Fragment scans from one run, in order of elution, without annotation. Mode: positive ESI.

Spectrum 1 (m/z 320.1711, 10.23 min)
Vs, over 50%:
100.0499 / 202.9081
S, 20 to 50%:
108.0456 / 184.9038
M, 5 to 20%:
118.1384 / 136.0585 / 136.0795 / 137.0191 / 172.9582 / 193.1032

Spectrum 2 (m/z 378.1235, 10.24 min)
Vs, over 50%:
152.0773 / 202.9043 / 241.1022 / 242.0840 / 269.0974 / 285.0963
S, 20 to 50%:
144.0543 / 171.0663 / 228.0526 / 270.1044

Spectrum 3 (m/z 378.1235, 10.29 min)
Vs, over 50%:
143.0328 / 152.0843 / 184.0696 / 229.0700 / 243.0829 / 255.0923 / 285.0923
S, 20 to 50%:
198.9225 / 223.8307 / 242.0784

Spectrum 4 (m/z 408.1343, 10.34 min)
Vs, over 50%:
232.8686 / 327.7619 / 362.0856
S, 20 to 50%:
128.1358 / 145.0402 / 239.0352 / 253.1124 / 281.0998 / 297.0829 / 309.1329

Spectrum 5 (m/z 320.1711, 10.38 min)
Vs, over 50%:
100.0492
S, 20 to 50%:
118.0839 / 124.1087 / 159.8896 / 202.9169
M, 5 to 20%:
136.0722 / 158.9090 / 171.0644 / 184.8841 / 220.9337

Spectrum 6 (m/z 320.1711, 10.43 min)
Vs, over 50%:
100.0421 / 184.9016 / 202.9096
S, 20 to 50%:
101.0470 / 111.8931 / 122.0508 / 140.9606 / 145.9900 / 152.9042 / 173.0378

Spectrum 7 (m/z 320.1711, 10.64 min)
Vs, over 50%:
180.9570 / 202.9052
S, 20 to 50%:
100.0501 / 125.0592 / 184.9713 / 199.8597 / 199.9206 / 216.8633 / 217.0944 / 220.9137

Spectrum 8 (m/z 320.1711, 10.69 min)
Vs, over 50%:
100.0465
S, 20 to 50%:
184.8873 / 202.9088
M, 5 to 20%:
143.0899 / 165.0579 / 168.8958 / 172.9525 / 172.9739 / 186.9101 / 186.9417

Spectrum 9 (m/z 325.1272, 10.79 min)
Vs, over 50%:
117.0697 / 202.9045
S, 20 to 50%:
113.8682 / 126.8658 / 128.0597 / 148.0576 / 220.9219
M, 5 to 20%:
104.8624 / 150.9084 / 232.8664

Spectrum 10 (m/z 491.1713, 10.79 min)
Vs, over 50%:
281.1044 / 310.1349
S, 20 to 50%:
144.0239 / 164.0814 / 226.0983 / 253.0992 / 282.1144 / 292.1080 / 309.1360 / 375.1078

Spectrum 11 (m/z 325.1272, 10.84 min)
Vs, over 50%:
100.9233
S, 20 to 50%:
132.9562 / 140.0700 / 202.9043 / 220.8772 / 220.9154
M, 5 to 20%:
168.9433 / 169.0151 / 212.8707 / 246.8849

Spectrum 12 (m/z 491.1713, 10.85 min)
Vs, over 50%:
281.0970 / 309.1324
S, 20 to 50%:
101.0699 / 103.0382 / 280.0829 / 310.1484 / 357.0945 / 445.1532 / 473.1540
M, 5 to 20%:
284.1277

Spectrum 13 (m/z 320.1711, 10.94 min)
Vs, over 50%:
100.0468 / 125.0602
S, 20 to 50%:
102.0529 / 169.0945 / 176.9442 / 184.8968 / 220.9148
M, 5 to 20%:
125.1027 / 188.9017 / 202.9003

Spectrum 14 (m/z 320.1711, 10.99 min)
Vs, over 50%:
100.0500 / 202.9002 / 220.9164
S, 20 to 50%:
102.9155 / 111.0795 / 118.0876 / 184.9145 / 186.9126 / 198.9250 / 232.8614

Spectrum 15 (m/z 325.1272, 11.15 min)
Vs, over 50%:
125.9994
S, 20 to 50%:
125.0577 / 174.9617
M, 5 to 20%:
122.1593 / 126.0487 / 140.9633 / 166.9121 / 206.0169 / 232.8919 / 272.7833

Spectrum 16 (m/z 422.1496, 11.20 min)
Vs, over 50%:
269.1014
S, 20 to 50%:
240.0694 / 241.1035 / 285.0929
M, 5 to 20%:
117.0491 / 135.0022 / 256.8676 / 284.7972 / 298.1451 / 318.8311

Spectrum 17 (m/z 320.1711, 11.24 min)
Vs, over 50%:
202.9041
S, 20 to 50%:
100.0445 / 176.9117 / 198.9370
M, 5 to 20%:
125.0549 / 136.9296 / 184.8977 / 201.9788 / 202.9530 / 220.9237

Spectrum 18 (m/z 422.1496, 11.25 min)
Vs, over 50%:
240.0685 / 269.1018
S, 20 to 50%:
145.0679 / 152.0856 / 189.0228 / 223.0699 / 283.1087 / 297.1319 / 304.8587 / 379.1113

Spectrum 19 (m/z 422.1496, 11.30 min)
Vs, over 50%:
269.1034 / 285.0962
S, 20 to 50%:
135.0049 / 240.0611 / 270.1065 / 351.0765
M, 5 to 20%:
174.0623 / 184.0708 / 241.1021 / 242.0931

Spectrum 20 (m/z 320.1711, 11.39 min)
Vs, over 50%:
100.0447
S, 20 to 50%:
145.9410 / 157.0965 / 180.9113 / 200.9350
M, 5 to 20%:
104.0065 / 131.0806 / 170.9702 / 218.9613 / 256.8386

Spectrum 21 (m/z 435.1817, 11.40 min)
Vs, over 50%:
283.1201
M, 5 to 20%:
136.0600 / 145.0341 / 163.0285 / 253.0713 / 254.0703 / 255.1018 / 284.1170 / 299.1044 / 364.1056

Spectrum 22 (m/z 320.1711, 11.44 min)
Vs, over 50%:
100.0470 / 198.9261
S, 20 to 50%:
102.9748 / 107.0681 / 130.8808 / 188.9234 / 202.9126
M, 5 to 20%:
101.0473 / 214.8624 / 221.0429

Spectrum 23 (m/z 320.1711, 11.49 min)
Vs, over 50%:
100.0486 / 188.9198
S, 20 to 50%:
140.9502 / 142.9534 / 145.0632 / 172.8711 / 182.9888 / 190.8475 / 202.9082
M, 5 to 20%:
198.9267

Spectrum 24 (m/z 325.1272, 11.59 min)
Vs, over 50%:
202.9081 / 244.8757
S, 20 to 50%:
117.0198 / 132.9558 / 135.9247 / 136.9338 / 146.9171 / 152.8761
M, 5 to 20%:
176.8962 / 186.9232

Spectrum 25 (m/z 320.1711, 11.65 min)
Vs, over 50%:
100.0465
S, 20 to 50%:
134.9127 / 202.9111 / 244.8713
M, 5 to 20%:
198.9321 / 240.9080 / 248.1966 / 256.8252
W, up to 5%:
115.8955 / 137.8297

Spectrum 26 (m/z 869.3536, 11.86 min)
Vs, over 50%:
435.1799
S, 20 to 50%:
436.1852
M, 5 to 20%:
392.1441 / 418.1512 / 437.1766
W, up to 5%:
148.0881 / 299.1119 / 497.1018

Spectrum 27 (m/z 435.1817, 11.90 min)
Vs, over 50%:
283.1200
S, 20 to 50%:
284.1219
M, 5 to 20%:
166.0956 / 254.0798 / 255.1238 / 282.1121 / 285.1268 / 299.1125 / 311.1528 / 312.1542

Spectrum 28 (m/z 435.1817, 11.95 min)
Vs, over 50%:
283.1173
S, 20 to 50%:
254.0804 / 284.1215 / 299.1163
M, 5 to 20%:
239.0926 / 253.0712 / 255.1202 / 268.1017 / 311.1497 / 312.1568

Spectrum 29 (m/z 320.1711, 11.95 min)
Vs, over 50%:
100.0468 / 125.0599
S, 20 to 50%:
100.0785 / 143.0835 / 180.9668 / 202.9186 / 274.8141
M, 5 to 20%:
188.9092 / 198.9402 / 220.9252

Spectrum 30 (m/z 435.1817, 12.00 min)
Vs, over 50%:
283.1194
S, 20 to 50%:
255.1230 / 284.1263
M, 5 to 20%:
166.0991 / 253.0702 / 254.0820 / 282.1111 / 299.1136 / 311.1497 / 312.1580

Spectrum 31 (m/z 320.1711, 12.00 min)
Vs, over 50%:
100.0455 / 202.9057
S, 20 to 50%:
101.0501 / 105.9540 / 131.9698 / 149.0082 / 183.9081 / 184.8973
M, 5 to 20%:
172.8745 / 274.8500

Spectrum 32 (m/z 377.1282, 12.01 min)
Vs, over 50%:
284.1235 / 312.1565
S, 20 to 50%:
136.0504 / 166.0984 / 255.1104 / 256.0951
M, 5 to 20%:
213.0769 / 227.0991 / 241.0642 / 256.1243

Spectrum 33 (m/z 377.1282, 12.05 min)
Vs, over 50%:
136.0486 / 283.1202 / 284.1242
S, 20 to 50%:
166.0969 / 255.1258 / 256.1024 / 285.1353 / 312.1542
M, 5 to 20%:
227.0939 / 228.1041

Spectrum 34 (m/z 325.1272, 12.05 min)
Vs, over 50%:
202.9115
S, 20 to 50%:
119.0839 / 220.0912 / 220.9122 / 270.8017
M, 5 to 20%:
172.1234 / 178.9066 / 225.1040 / 291.2163 / 308.9253

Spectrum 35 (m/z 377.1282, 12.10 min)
Vs, over 50%:
284.1281
S, 20 to 50%:
166.0980 / 225.0800 / 255.1158 / 283.1210 / 285.1339 / 312.1548
M, 5 to 20%:
136.0489 / 228.0943 / 256.1103

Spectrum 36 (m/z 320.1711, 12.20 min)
Vs, over 50%:
269.7150
M, 5 to 20%:
100.0625 / 101.0415 / 105.0683 / 126.8849 / 140.9534 / 158.9368 / 162.8288 / 269.8183 / 269.9144

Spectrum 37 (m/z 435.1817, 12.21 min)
Vs, over 50%:
283.1217
S, 20 to 50%:
251.0887 / 267.0858 / 284.1218 / 288.8042 / 299.1105 / 332.8308
M, 5 to 20%:
146.0582 / 252.0883 / 331.0949

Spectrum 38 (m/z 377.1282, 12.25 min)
Vs, over 50%:
284.1259
S, 20 to 50%:
136.0521 / 166.0961 / 255.1155 / 256.1036 / 283.1181 / 285.1286
M, 5 to 20%:
227.0919 / 312.1581 / 331.0873

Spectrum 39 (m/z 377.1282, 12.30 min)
Vs, over 50%:
284.1265
S, 20 to 50%:
136.0497 / 166.0963 / 227.0934 / 255.1205 / 256.0965 / 283.1201 / 285.1292 / 312.1569
M, 5 to 20%:
331.0859

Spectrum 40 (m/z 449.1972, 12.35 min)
Vs, over 50%:
283.1194
S, 20 to 50%:
284.1242
M, 5 to 20%:
254.0797 / 255.1196 / 282.1122 / 285.1302 / 299.1139 / 311.1512 / 312.1570 / 331.0859

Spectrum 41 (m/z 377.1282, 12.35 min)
Vs, over 50%:
284.1251
S, 20 to 50%:
136.0504 / 227.0937 / 255.1212 / 256.1039 / 283.1213 / 285.1317 / 312.1594
M, 5 to 20%:
166.0986 / 331.0835

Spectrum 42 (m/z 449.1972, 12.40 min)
Vs, over 50%:
283.1197
S, 20 to 50%:
284.1234
M, 5 to 20%:
254.0800 / 255.1217 / 282.1115 / 285.1320 / 299.1146 / 311.1504 / 312.1569 / 331.0858

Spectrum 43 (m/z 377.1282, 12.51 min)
Vs, over 50%:
284.1261
S, 20 to 50%:
136.0508 / 166.0990 / 255.1195 / 283.1165 / 285.1303 / 312.1583
M, 5 to 20%:
241.0788 / 256.1018 / 331.0870

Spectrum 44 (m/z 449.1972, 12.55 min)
Vs, over 50%:
283.1191
S, 20 to 50%:
284.1233
M, 5 to 20%:
254.0805 / 255.1188 / 282.1103 / 285.1317 / 299.1133 / 311.1510 / 312.1564 / 331.0875

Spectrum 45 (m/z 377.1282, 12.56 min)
Vs, over 50%:
283.1190 / 284.1281
S, 20 to 50%:
136.0511 / 166.0960 / 255.1172 / 256.1017 / 285.1334 / 312.1600
M, 5 to 20%:
137.0553 / 228.1015

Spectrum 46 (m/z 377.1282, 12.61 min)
Vs, over 50%:
255.1122 / 283.1225 / 284.1272
S, 20 to 50%:
136.0501 / 166.0946 / 227.0936 / 256.1010 / 269.1072 / 312.1529 / 331.0855

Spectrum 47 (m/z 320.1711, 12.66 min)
Vs, over 50%:
100.0472
S, 20 to 50%:
161.9737 / 202.9126 / 219.1205 / 220.9269
M, 5 to 20%:
101.0504 / 102.8852 / 125.0678 / 182.9030 / 196.1124

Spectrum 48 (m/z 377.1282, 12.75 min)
Vs, over 50%:
255.1189 / 283.1151 / 284.1213
S, 20 to 50%:
124.9892 / 136.0540 / 166.1013 / 213.0824 / 227.0913 / 256.1310 / 312.1589

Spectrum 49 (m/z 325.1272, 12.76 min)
Vs, over 50%:
105.0654 / 117.0634 / 119.0316 / 150.0659 / 152.9031 / 195.1136 / 202.9050 / 213.8598
S, 20 to 50%:
220.9112 / 229.8638

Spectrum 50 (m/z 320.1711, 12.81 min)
Vs, over 50%:
100.0473
S, 20 to 50%:
125.0648 / 141.0285 / 142.9524 / 166.9850 / 171.9613 / 172.9108 / 231.8596 / 240.8625 / 293.0005

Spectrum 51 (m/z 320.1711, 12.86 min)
Vs, over 50%:
184.8975
S, 20 to 50%:
101.0472 / 110.9799 / 130.8703 / 141.0668 / 158.9538 / 202.9056 / 222.8663
M, 5 to 20%:
101.9538 / 188.9026

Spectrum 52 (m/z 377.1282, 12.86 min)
Vs, over 50%:
255.1177 / 256.0891 / 283.1183 / 284.1247
S, 20 to 50%:
122.0346 / 136.0513 / 227.0800 / 255.0803 / 257.0986 / 285.1360

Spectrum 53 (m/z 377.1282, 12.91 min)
Vs, over 50%:
136.0517 / 255.1257 / 256.0985 / 283.1141 / 284.1288
S, 20 to 50%:
156.0750 / 258.1428 / 267.1091 / 312.1558 / 331.0895

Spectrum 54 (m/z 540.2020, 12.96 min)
Vs, over 50%:
283.1169 / 311.1487
S, 20 to 50%:
103.0516 / 284.1243 / 312.1616
M, 5 to 20%:
313.1625 / 361.0773 / 361.1292 / 378.1156 / 418.1446

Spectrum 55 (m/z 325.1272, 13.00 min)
Vs, over 50%:
113.0576 / 188.8992 / 194.9180 / 202.9104 / 220.9213
S, 20 to 50%:
175.0254 / 176.9169 / 200.9249 / 210.8891 / 239.8555

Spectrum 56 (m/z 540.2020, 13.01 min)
Vs, over 50%:
283.1180 / 311.1470 / 312.1562
S, 20 to 50%:
108.0463 / 123.0558 / 254.0839 / 284.1251 / 360.1299
M, 5 to 20%:
199.0549 / 299.1091

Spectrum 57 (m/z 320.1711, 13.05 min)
Vs, over 50%:
100.0477
S, 20 to 50%:
101.0506 / 115.0020 / 125.0591 / 198.8808 / 220.9159
M, 5 to 20%:
122.0202 / 160.9097 / 194.8821 / 202.9093

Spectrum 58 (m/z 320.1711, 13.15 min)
Vs, over 50%:
100.0464
S, 20 to 50%:
269.0859
M, 5 to 20%:
101.0618 / 125.0627 / 159.8948 / 177.9671 / 184.8906 / 192.8418 / 202.9063 / 225.9560

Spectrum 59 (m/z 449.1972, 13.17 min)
Vs, over 50%:
146.0406 / 281.1049 / 283.1236 / 304.7913
S, 20 to 50%:
173.0376 / 213.0709 / 255.1152 / 284.1328 / 392.7305 / 394.1354

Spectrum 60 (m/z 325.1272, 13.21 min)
Vs, over 50%:
116.0719 / 132.0721 / 204.9173
S, 20 to 50%:
144.9212 / 202.9034 / 228.8976
M, 5 to 20%:
104.0741 / 105.0683 / 186.9108 / 200.9315

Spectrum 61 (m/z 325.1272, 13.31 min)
Vs, over 50%:
220.9191
S, 20 to 50%:
178.8770 / 202.9098
M, 5 to 20%:
104.9883 / 110.0997 / 114.9415 / 150.9028 / 151.0970 / 152.9010 / 180.0813

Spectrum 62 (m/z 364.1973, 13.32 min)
Vs, over 50%:
138.0481
S, 20 to 50%:
100.0438 / 105.0746 / 152.9007 / 202.9105 / 232.8703 / 238.0216 / 238.0644 / 318.9168 / 350.7666

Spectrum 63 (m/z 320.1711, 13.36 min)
Vs, over 50%:
100.0464 / 202.9052
S, 20 to 50%:
101.0478 / 105.0719 / 125.0552 / 134.9832 / 171.0641 / 245.8817 / 302.8473
M, 5 to 20%:
184.9009

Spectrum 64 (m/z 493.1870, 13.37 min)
Vs, over 50%:
283.1206
S, 20 to 50%:
241.1395 / 310.1472 / 334.0903
M, 5 to 20%:
136.0414 / 184.0616 / 248.1335 / 255.0772 / 299.1163 / 313.1631

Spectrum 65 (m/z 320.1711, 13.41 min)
Vs, over 50%:
100.0477
S, 20 to 50%:
101.0459 / 102.0484 / 113.0504 / 118.0903 / 213.8525
M, 5 to 20%:
122.9533 / 159.9014 / 163.0383 / 202.9074

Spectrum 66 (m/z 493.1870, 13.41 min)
Vs, over 50%:
283.1190
S, 20 to 50%:
287.8485 / 311.1530 / 312.1476 / 312.1935 / 331.0863 / 371.7253 / 377.1338 / 404.1334 / 478.2239

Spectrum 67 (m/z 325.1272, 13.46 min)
Vs, over 50%:
202.9090
S, 20 to 50%:
140.0843 / 147.0735 / 160.9612 / 194.8785 / 214.8511
M, 5 to 20%:
146.9536 / 152.9043 / 220.8842 / 273.1756

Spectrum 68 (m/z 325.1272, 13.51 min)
Vs, over 50%:
112.0378 / 121.1015 / 135.0780 / 202.9063 / 232.8624
S, 20 to 50%:
119.0829 / 147.0468 / 159.1018 / 204.8996
M, 5 to 20%:
181.1032

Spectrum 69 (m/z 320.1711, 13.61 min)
Vs, over 50%:
100.0475
S, 20 to 50%:
105.0667 / 114.9630 / 125.0569 / 202.9052
M, 5 to 20%:
101.0484 / 130.8920 / 173.0559 / 220.9222 / 266.1449

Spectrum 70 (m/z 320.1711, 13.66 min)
Vs, over 50%:
202.9052
S, 20 to 50%:
100.0483 / 105.0679 / 140.9620 / 198.9302 / 200.9113 / 215.8679 / 228.8729 / 257.0952
M, 5 to 20%:
160.8586

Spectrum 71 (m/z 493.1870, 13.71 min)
Vs, over 50%:
283.1193
S, 20 to 50%:
284.1286 / 311.1495 / 365.0862
M, 5 to 20%:
102.0465 / 254.0749 / 255.1085 / 312.1551 / 349.1075 / 393.1322

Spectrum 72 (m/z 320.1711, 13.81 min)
Vs, over 50%:
100.0435 / 202.9070 / 220.9233
S, 20 to 50%:
102.9406 / 107.0952 / 144.9169 / 184.8973 / 210.9251 / 215.8502
M, 5 to 20%:
101.0531

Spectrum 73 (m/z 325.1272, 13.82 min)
Vs, over 50%:
122.1000 / 202.9090
S, 20 to 50%:
107.0810 / 132.9741 / 161.0790 / 164.8780 / 164.9311
M, 5 to 20%:
167.0680 / 203.9087 / 224.8961

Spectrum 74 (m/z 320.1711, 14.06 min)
Vs, over 50%:
100.0490 / 202.9066
S, 20 to 50%:
111.8695 / 152.9105 / 161.0979 / 180.8952 / 220.9134
M, 5 to 20%:
102.8855 / 125.8758 / 307.7625

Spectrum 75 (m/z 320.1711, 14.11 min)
Vs, over 50%:
100.0507 / 202.9032
S, 20 to 50%:
101.0466 / 114.9422 / 127.0247 / 140.9526 / 145.0077 / 171.0347
M, 5 to 20%:
174.9256 / 228.9956

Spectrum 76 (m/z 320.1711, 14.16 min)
Vs, over 50%:
100.0482 / 202.9029
S, 20 to 50%:
117.0632 / 136.9310
M, 5 to 20%:
102.0378 / 134.1012 / 154.9769 / 159.0876 / 160.1198 / 186.9103

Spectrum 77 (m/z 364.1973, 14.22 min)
Vs, over 50%:
159.0645 / 202.9126
S, 20 to 50%:
100.0502 / 107.9620 / 136.0555 / 150.9584 / 180.8924 / 220.9124 / 227.8322 / 254.9468

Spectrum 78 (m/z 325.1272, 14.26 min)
Vs, over 50%:
202.9064
S, 20 to 50%:
184.8992 / 220.9162 / 251.1015
M, 5 to 20%:
107.0484 / 128.8752 / 136.0597 / 160.9169 / 168.9052 / 260.1409

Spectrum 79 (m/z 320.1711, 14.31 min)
Vs, over 50%:
100.0493
S, 20 to 50%:
160.9369 / 178.9456
M, 5 to 20%:
101.0506 / 112.1103 / 122.9142 / 160.9036 / 185.2196 / 197.8605 / 202.9268

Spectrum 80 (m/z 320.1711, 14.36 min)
Vs, over 50%:
202.9052
S, 20 to 50%:
100.0487 / 100.9346 / 102.9776 / 151.0633 / 160.9120 / 186.8768 / 218.9397
M, 5 to 20%:
122.9373 / 180.9249

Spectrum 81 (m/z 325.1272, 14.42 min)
Vs, over 50%:
140.9554 / 202.9113
S, 20 to 50%:
104.9594 / 116.9735 / 140.9099 / 140.9853 / 198.1243 / 220.9185 / 235.1551 / 244.8709

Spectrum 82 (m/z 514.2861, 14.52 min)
Vs, over 50%:
135.0499 / 455.0793
S, 20 to 50%:
123.0325 / 217.1066 / 351.1983 / 421.2285
M, 5 to 20%:
129.1129 / 341.7585 / 351.7193 / 486.1130

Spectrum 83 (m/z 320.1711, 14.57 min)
Vs, over 50%:
100.0487
S, 20 to 50%:
125.0565 / 140.9139 / 149.1235 / 162.0292 / 192.9396
M, 5 to 20%:
148.9048 / 186.9513 / 188.9252 / 206.0873

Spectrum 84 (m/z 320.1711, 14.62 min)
Vs, over 50%:
100.0475 / 101.0494 / 202.9066
S, 20 to 50%:
125.0610
M, 5 to 20%:
105.9533 / 109.9647 / 126.0613 / 144.9139 / 172.0620 / 225.9436

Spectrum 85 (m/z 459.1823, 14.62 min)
Vs, over 50%:
284.1271 / 312.1605
S, 20 to 50%:
283.1175 / 331.0829
M, 5 to 20%:
143.0308 / 166.1047 / 285.1231 / 313.1573 / 333.0732 / 377.1217

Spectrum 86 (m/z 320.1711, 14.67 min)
Vs, over 50%:
100.0475
S, 20 to 50%:
125.0555 / 130.9696 / 134.8767 / 184.8995 / 186.9289 / 202.9079 / 220.9168 / 269.2152 / 318.3296

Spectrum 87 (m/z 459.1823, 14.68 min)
Vs, over 50%:
312.1570
S, 20 to 50%:
214.1355 / 284.1313 / 285.1263
M, 5 to 20%:
129.0990 / 178.0912 / 228.0866 / 239.0884 / 241.0986 / 277.0463

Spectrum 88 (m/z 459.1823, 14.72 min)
Vs, over 50%:
284.1436 / 312.1595 / 331.0845
S, 20 to 50%:
143.0021 / 255.0922 / 255.1291 / 256.0905 / 278.8066 / 349.0983
M, 5 to 20%:
193.8653

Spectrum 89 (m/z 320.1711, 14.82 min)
Vs, over 50%:
100.0482 / 202.9105
S, 20 to 50%:
184.8913
M, 5 to 20%:
108.9570 / 109.0284 / 133.0670 / 171.0680 / 184.9263 / 241.8781 / 258.9420

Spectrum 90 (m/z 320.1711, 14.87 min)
Vs, over 50%:
100.0445 / 125.0223 / 186.9098 / 202.9124
S, 20 to 50%:
101.0494 / 121.0861 / 158.9165 / 184.8944 / 220.9151 / 256.8256

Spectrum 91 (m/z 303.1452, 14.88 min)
Vs, over 50%:
140.9642
S, 20 to 50%:
105.0796 / 107.0862 / 109.0978 / 115.9843 / 145.0283 / 173.0318
M, 5 to 20%:
161.0652 / 162.9027 / 256.9177

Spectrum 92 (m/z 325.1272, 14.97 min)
Vs, over 50%:
132.9013 / 160.9559 / 202.9094
S, 20 to 50%:
135.0774 / 137.8611 / 141.0664 / 143.0826 / 172.8562 / 188.9092 / 214.8620

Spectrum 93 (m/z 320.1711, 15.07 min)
Vs, over 50%:
100.0428 / 202.9002
S, 20 to 50%:
110.0695 / 119.0840 / 121.9555 / 125.0588 / 140.9482 / 172.9896 / 246.1452
M, 5 to 20%:
109.1080

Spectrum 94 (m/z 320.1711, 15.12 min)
Vs, over 50%:
100.0473 / 202.9082
S, 20 to 50%:
125.0589 / 140.9536 / 178.0529 / 188.1119
M, 5 to 20%:
121.9565 / 141.9219 / 159.8956 / 167.0097

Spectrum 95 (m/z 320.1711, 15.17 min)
Vs, over 50%:
100.0456 / 101.0525 / 169.0807
S, 20 to 50%:
119.0521 / 148.1153
M, 5 to 20%:
100.9335 / 135.1198 / 144.9147 / 165.8599 / 221.1113

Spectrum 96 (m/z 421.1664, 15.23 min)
Vs, over 50%:
255.1207 / 299.1161
S, 20 to 50%:
200.9157 / 205.0785 / 208.0386 / 256.1226 / 283.1172 / 285.1400 / 300.1148
M, 5 to 20%:
284.9535

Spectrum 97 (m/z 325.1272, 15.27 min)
Vs, over 50%:
180.8652 / 220.9133 / 232.8602
S, 20 to 50%:
103.9560 / 132.9056 / 138.9686 / 176.1018 / 202.9107 / 215.8573 / 291.1769

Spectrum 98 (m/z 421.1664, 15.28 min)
Vs, over 50%:
255.1240
S, 20 to 50%:
166.0950 / 283.1154 / 285.1357 / 299.1087
M, 5 to 20%:
136.0547 / 254.0775 / 256.1221 / 257.1163 / 300.1158

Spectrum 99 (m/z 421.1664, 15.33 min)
Vs, over 50%:
255.1233 / 299.1121
S, 20 to 50%:
166.0965 / 256.1182 / 283.1203 / 285.1405
M, 5 to 20%:
226.0869 / 227.0870 / 268.0988 / 284.1176

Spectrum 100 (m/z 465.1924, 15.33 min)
Vs, over 50%:
283.1216 / 312.1451 / 313.1479
S, 20 to 50%:
212.0894 / 284.1136 / 297.1432 / 298.1197
M, 5 to 20%:
253.0739 / 254.0753 / 267.1091

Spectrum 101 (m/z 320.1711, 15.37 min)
Vs, over 50%:
100.0485 / 116.9710 / 189.1300
S, 20 to 50%:
202.9083
M, 5 to 20%:
113.0321 / 129.0777 / 137.9650 / 152.9077 / 177.0981 / 215.8641

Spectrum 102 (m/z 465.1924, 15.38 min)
Vs, over 50%:
283.1140 / 284.1318 / 312.1578
S, 20 to 50%:
118.0811 / 287.0982
M, 5 to 20%:
165.0680 / 253.0754 / 255.1285 / 361.1302 / 365.0960

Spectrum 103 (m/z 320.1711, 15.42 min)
Vs, over 50%:
100.0471
M, 5 to 20%:
119.0812 / 140.9115 / 152.9018 / 171.9691 / 202.2232 / 202.9095 / 202.9653 / 239.7593
W, up to 5%:
184.9005

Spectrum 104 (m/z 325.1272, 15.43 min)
Vs, over 50%:
103.0480 / 138.9592 / 202.9039
S, 20 to 50%:
103.0763 / 123.0344 / 123.1216 / 220.9220 / 264.8139
M, 5 to 20%:
204.0433 / 204.9127

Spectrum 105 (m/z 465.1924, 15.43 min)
Vs, over 50%:
283.1173 / 311.1520 / 312.1578
S, 20 to 50%:
215.0792 / 255.1234 / 284.1167 / 286.1352
M, 5 to 20%:
188.1487 / 296.1213 / 313.1663

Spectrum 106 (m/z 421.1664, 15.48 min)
Vs, over 50%:
121.0261 / 283.1170 / 285.1332 / 299.1137
S, 20 to 50%:
166.1019 / 228.1102 / 241.0890 / 255.1237 / 256.1278 / 300.1114

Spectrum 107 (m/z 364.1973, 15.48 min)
Vs, over 50%:
136.0586 / 148.8205 / 186.0752 / 214.8625 / 226.8666 / 232.8762
S, 20 to 50%:
136.0887 / 160.0663 / 240.0258 / 317.0309

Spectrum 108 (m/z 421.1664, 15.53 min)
Vs, over 50%:
283.1193 / 285.1281 / 299.1159
S, 20 to 50%:
109.0966 / 111.0783 / 255.1239 / 270.7854
M, 5 to 20%:
257.1240 / 302.0254 / 309.1053

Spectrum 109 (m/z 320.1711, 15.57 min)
Vs, over 50%:
100.0482
S, 20 to 50%:
101.0439 / 142.0785 / 184.9086 / 186.0763 / 224.1097
M, 5 to 20%:
100.0877 / 214.0464 / 216.8570 / 291.9714

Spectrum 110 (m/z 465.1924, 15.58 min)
Vs, over 50%:
283.1151 / 284.1230 / 312.1526
S, 20 to 50%:
166.0990 / 253.1030 / 255.1243 / 298.1269
M, 5 to 20%:
254.0881 / 286.1624 / 364.1086

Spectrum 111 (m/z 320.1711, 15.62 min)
Vs, over 50%:
100.0467
S, 20 to 50%:
101.0107 / 101.0450 / 160.9078 / 190.0777 / 202.9058 / 220.9113
M, 5 to 20%:
128.9141 / 140.9260 / 285.8130

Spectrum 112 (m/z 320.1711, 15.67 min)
Vs, over 50%:
100.0455 / 124.9359 / 134.0388 / 202.9006 / 220.9140
S, 20 to 50%:
100.0714 / 100.9267 / 140.9120 / 160.9038 / 253.1140

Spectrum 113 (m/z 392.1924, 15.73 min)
Vs, over 50%:
150.0498 / 322.9908
S, 20 to 50%:
100.0402 / 169.8982 / 231.8470 / 274.1964 / 284.8587 / 287.7886 / 302.0601
M, 5 to 20%:
222.9853

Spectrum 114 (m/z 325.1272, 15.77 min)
Vs, over 50%:
202.8998 / 264.8781
S, 20 to 50%:
111.9547 / 120.8857 / 209.8465 / 220.8749
M, 5 to 20%:
109.0646 / 133.0986 / 204.8830 / 204.9173

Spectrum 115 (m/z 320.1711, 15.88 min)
Vs, over 50%:
100.0480
S, 20 to 50%:
101.0443 / 118.0831 / 120.9637 / 176.9792 / 220.9095
M, 5 to 20%:
125.0679 / 184.8971 / 204.9102 / 256.8237

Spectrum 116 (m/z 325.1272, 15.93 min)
Vs, over 50%:
220.9183
S, 20 to 50%:
135.0548 / 152.9704 / 154.0884 / 165.0889 / 197.1040 / 202.9041
M, 5 to 20%:
136.0278 / 194.8757 / 244.8720

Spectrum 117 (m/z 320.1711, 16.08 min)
Vs, over 50%:
101.0563 / 220.9134
S, 20 to 50%:
100.0482 / 107.0935 / 160.9454 / 202.9112 / 214.8577 / 222.9143
M, 5 to 20%:
143.9245 / 194.8699

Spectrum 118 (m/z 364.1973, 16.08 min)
Vs, over 50%:
184.9235 / 193.8909
S, 20 to 50%:
124.0858 / 136.0568 / 152.9034 / 251.1354
M, 5 to 20%:
136.0914 / 137.0244 / 137.0914 / 195.9680

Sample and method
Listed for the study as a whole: mouse, rat, dog, Homo sapiens
MS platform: 6530 QTOF
Time: 4 hours
Material: liver microsomes
Dataset: sildenafil 5 species in vitro 4 hours data.
